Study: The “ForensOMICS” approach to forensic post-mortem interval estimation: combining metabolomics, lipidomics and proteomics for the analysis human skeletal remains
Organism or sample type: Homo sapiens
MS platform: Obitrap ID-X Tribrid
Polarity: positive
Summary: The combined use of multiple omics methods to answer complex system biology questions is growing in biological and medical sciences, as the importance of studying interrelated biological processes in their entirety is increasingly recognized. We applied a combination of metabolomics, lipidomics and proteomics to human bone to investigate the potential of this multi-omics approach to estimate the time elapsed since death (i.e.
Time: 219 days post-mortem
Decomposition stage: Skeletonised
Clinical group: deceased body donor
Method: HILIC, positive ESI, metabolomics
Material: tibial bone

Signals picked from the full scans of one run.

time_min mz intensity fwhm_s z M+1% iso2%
3.30 622.4387 9.4e4 16 - - -
3.30 200.1063 9.4e4 5 - - -
3.30 637.1128 8.7e4 3 - - -
3.30 478.9735 8.3e4 2 - - -
3.30 452.3935 7.5e4 14 - - -
3.30 797.9970 7.2e4 5 - - -
3.30 327.3804 6.9e4 9 - - -
3.30 305.3021 6.6e4 2 - - -
3.30 844.5846 6.5e4 3 - - -
3.30 169.0754 6.1e4 5 - - -
3.30 628.3812 6.1e4 12 - - -
3.30 201.1015 5.9e4 4 - - -
3.30 584.3551 5.9e4 8 2 63 -
3.30 464.2983 5.3e4 8 - - -
3.30 641.7753 5.2e4 5 3 71 -
3.30 240.1513 5.2e4 5 - - -
3.30 226.1623 5.0e4 7 - - -
3.30 148.1115 5.0e4 5 - - -
3.30 584.4714 4.9e4 17 - - -
3.30 606.3674 4.8e4 5 - - -
3.30 274.2729 4.5e4 3 - - -
3.30 145.1330 4.3e4 3 - - -
3.30 363.3094 3.9e4 9 - - -
3.30 328.2318 3.8e4 14 - - -
3.30 422.3835 3.7e4 6 - - -
3.30 569.4787 3.6e4 3 - - -
3.30 128.1177 3.5e4 5 - - -
3.30 862.6696 3.3e4 7 - - -
3.30 186.2210 3.3e4 8 - - -
3.30 527.4342 3.3e4 5 - - -
3.30 657.5329 3.2e4 8 - - -
3.30 705.5113 2.9e4 6 - - -
3.30 423.7756 2.9e4 5 - - -
3.31 902.6253 5.5e4 11 - - -
3.32 247.1433 5.7e4 9 - - -
3.32 170.1533 4.7e4 6 - - -
3.32 158.1534 4.4e4 40 - - -
3.32 191.1172 3.9e4 10 - - -
3.32 259.1432 3.8e4 5 - - -
3.32 414.3205 3.3e4 6 - - -
